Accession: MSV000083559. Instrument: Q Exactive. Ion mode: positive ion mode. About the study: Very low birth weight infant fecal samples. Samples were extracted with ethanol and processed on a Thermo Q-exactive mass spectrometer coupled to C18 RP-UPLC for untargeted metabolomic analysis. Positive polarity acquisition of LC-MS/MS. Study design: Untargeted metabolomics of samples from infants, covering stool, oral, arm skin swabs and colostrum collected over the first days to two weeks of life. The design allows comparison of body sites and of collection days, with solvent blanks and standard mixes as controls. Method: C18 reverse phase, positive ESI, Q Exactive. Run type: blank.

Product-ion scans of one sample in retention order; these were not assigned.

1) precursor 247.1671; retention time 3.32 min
124.087; 999 / 87.044; 155 / 101.060; 123 / 172.097; 77 / 125.090; 60 / 186.112; 60

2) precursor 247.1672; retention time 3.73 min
124.087; 999 / 87.044; 222 / 101.060; 119 / 172.097; 73 / 186.113; 61 / 125.091; 45

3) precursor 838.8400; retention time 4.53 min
226.952; 999 / 158.964; 401 / 90.977; 388 / 362.928; 119 / 616.389; 77 / 713.802; 77 / 430.914; 75 / 508.464; 67 / 328.692; 66 / 100.020; 63

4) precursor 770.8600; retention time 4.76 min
226.952; 999 / 158.964; 607 / 90.977; 561 / 362.926; 147 / 216.922; 47 / 511.348; 42 / 546.669; 35 / 182.991; 33 / 129.936; 30

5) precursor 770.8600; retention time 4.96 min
226.952; 999 / 158.964; 638 / 90.977; 538 / 362.926; 141 / 766.685; 37 / 430.915; 37 / 280.919; 33 / 609.334; 30

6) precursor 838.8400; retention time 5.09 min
226.952; 999 / 158.964; 498 / 90.977; 445 / 362.926; 171 / 59.050; 66 / 430.914; 52 / 393.303; 39 / 294.937; 35 / 57.034; 35 / 615.369; 35

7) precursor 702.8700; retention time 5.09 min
226.952; 999 / 158.964; 595 / 90.977; 456 / 362.928; 129 / 339.290; 71 / 294.938; 34

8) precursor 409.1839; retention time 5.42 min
172.116; 999 / 116.053; 749 / 57.070; 419 / 204.088; 198 / 59.991; 175 / 173.119; 93 / 55.055; 45 / 89.042; 42

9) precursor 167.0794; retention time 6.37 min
124.087; 999 / 87.044; 282 / 167.079; 268 / 125.082; 144 / 125.071; 95 / 125.091; 67 / 150.066; 36

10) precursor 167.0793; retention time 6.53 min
124.087; 999 / 87.044; 353 / 167.080; 229 / 125.082; 125 / 125.071; 68 / 125.091; 61

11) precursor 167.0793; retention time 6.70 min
124.087; 999 / 87.044; 499 / 167.080; 278 / 125.082; 136 / 125.071; 85 / 125.091; 68

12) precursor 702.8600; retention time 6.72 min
226.951; 999 / 158.964; 626 / 90.976; 536 / 362.927; 169 / 59.050; 55 / 294.941; 49 / 219.007; 48 / 512.242; 45 / 414.040; 44 / 123.994; 42

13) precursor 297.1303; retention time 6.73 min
297.131; 999 / 87.044; 191 / 90.977; 144 / 161.019; 127 / 172.098; 41 / 173.099; 36 / 221.975; 31 / 158.964; 31 / 62.982; 24

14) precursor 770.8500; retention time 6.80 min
226.951; 999 / 158.965; 466 / 90.977; 420 / 362.925; 132 / 294.937; 75 / 519.685; 73 / 432.373; 70 / 477.094; 68 / 702.670; 65 / 752.013; 62

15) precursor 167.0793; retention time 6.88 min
124.087; 999 / 87.044; 476 / 167.080; 271 / 125.082; 116 / 125.071; 94 / 125.091; 66 / 84.045; 32

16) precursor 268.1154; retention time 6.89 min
186.113; 999 / 172.097; 729 / 101.060; 625 / 90.977; 598 / 87.044; 560 / 268.115; 256 / 158.964; 138 / 187.116; 120 / 98.984; 90 / 173.100; 65

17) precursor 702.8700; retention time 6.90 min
226.952; 999 / 90.977; 575 / 158.964; 440 / 362.926; 163 / 294.938; 38 / 564.518; 38 / 430.913; 37 / 59.049; 31

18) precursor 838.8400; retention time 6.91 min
226.952; 999 / 158.964; 457 / 362.928; 134 / 90.977; 134 / 644.299; 74 / 442.206; 74 / 574.392; 69 / 583.155; 68 / 484.046; 67 / 194.910; 63

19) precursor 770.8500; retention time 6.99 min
226.952; 999 / 158.964; 542 / 90.977; 516 / 362.926; 199 / 353.759; 41 / 140.936; 34

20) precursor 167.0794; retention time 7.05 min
124.087; 999 / 87.044; 403 / 167.080; 213 / 125.082; 105 / 125.071; 95 / 125.090; 71

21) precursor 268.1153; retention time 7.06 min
186.113; 999 / 172.097; 714 / 101.060; 658 / 90.977; 610 / 87.044; 532 / 268.115; 180 / 158.964; 153 / 187.116; 104 / 98.984; 90 / 173.101; 75

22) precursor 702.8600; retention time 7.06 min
226.952; 999 / 158.964; 514 / 90.977; 392 / 362.927; 125

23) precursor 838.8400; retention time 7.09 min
226.952; 999 / 158.964; 555 / 90.977; 370 / 59.050; 97 / 362.927; 86 / 430.915; 59 / 297.697; 54 / 455.679; 50 / 85.971; 40 / 71.024; 38

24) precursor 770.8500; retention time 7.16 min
226.952; 999 / 158.964; 573 / 90.977; 416 / 362.927; 98

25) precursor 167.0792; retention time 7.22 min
124.087; 999 / 87.044; 610 / 167.080; 372 / 125.082; 161 / 125.071; 92 / 125.091; 82 / 109.076; 40 / 88.047; 40 / 148.087; 32

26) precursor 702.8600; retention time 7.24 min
226.952; 999 / 158.964; 583 / 90.977; 446 / 362.928; 171

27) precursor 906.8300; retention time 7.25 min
226.952; 999 / 158.964; 532 / 90.977; 346 / 362.926; 121 / 430.915; 86 / 512.844; 71 / 891.148; 71 / 631.097; 68 / 73.890; 61 / 104.934; 60

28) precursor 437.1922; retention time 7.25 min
437.194; 999 / 148.983; 149 / 89.060; 123 / 90.977; 101 / 57.070; 92 / 216.969; 71

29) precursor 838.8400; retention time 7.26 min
226.952; 999 / 158.964; 614 / 90.977; 341 / 362.926; 218 / 59.050; 168 / 430.914; 72 / 513.170; 63 / 394.155; 43 / 357.325; 42 / 221.896; 38

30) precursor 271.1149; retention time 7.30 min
135.003; 999 / 271.115; 611 / 162.998; 168 / 203.065; 107 / 87.044; 67 / 254.247; 51 / 188.117; 51 / 138.034; 49 / 123.116; 44 / 72.935; 40

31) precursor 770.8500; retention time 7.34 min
226.952; 999 / 158.964; 539 / 90.977; 407 / 362.928; 164 / 430.915; 33 / 227.955; 31

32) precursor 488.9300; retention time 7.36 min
148.982; 999 / 90.977; 667 / 158.964; 440 / 216.970; 418 / 284.958; 374 / 226.952; 254 / 216.923; 197 / 80.948; 126 / 73.029; 91 / 120.988; 57

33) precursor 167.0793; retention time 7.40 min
124.087; 999 / 87.044; 665 / 167.079; 356 / 125.082; 166 / 125.071; 87 / 125.090; 73 / 109.076; 37 / 84.044; 34 / 148.087; 33 / 88.047; 31

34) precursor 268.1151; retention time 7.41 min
186.113; 999 / 90.977; 699 / 172.097; 663 / 101.060; 568 / 87.044; 514 / 268.116; 208 / 158.964; 186 / 187.116; 94 / 173.101; 79 / 98.984; 59

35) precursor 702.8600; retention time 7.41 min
226.952; 999 / 158.964; 550 / 90.977; 520 / 362.926; 147 / 294.940; 46

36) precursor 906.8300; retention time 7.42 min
226.952; 999 / 158.964; 392 / 90.977; 332 / 362.927; 170 / 430.914; 131 / 799.182; 48 / 198.134; 44 / 715.378; 43 / 121.004; 33 / 100.860; 32

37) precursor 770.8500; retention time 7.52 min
226.952; 999 / 158.964; 548 / 90.977; 460 / 362.926; 175 / 430.912; 82 / 294.938; 41 / 590.871; 33

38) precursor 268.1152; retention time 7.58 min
186.113; 999 / 172.097; 662 / 101.060; 581 / 90.977; 494 / 87.044; 470 / 268.115; 229 / 158.964; 153 / 187.116; 114 / 98.984; 55 / 173.101; 53

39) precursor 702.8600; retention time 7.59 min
226.952; 999 / 158.964; 477 / 90.977; 450 / 362.927; 116

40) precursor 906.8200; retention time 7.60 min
226.951; 999 / 90.977; 332 / 158.964; 325 / 362.928; 190 / 430.912; 62 / 358.138; 46 / 445.377; 42 / 336.416; 42 / 306.153; 40 / 245.155; 40

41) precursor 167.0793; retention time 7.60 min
124.087; 999 / 87.044; 698 / 167.079; 466 / 125.082; 193 / 125.071; 89 / 125.091; 83 / 84.044; 46 / 109.076; 45 / 88.047; 37

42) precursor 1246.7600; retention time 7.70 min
226.952; 999 / 158.964; 429 / 90.977; 373 / 362.927; 139 / 430.915; 96

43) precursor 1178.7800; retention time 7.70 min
226.952; 999 / 158.964; 410 / 90.977; 323 / 362.927; 143 / 430.914; 94 / 294.940; 30

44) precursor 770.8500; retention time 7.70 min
226.952; 999 / 158.964; 584 / 90.977; 535 / 362.927; 150 / 430.914; 54 / 294.938; 34 / 227.955; 34

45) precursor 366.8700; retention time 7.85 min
90.977; 999 / 220.935; 190
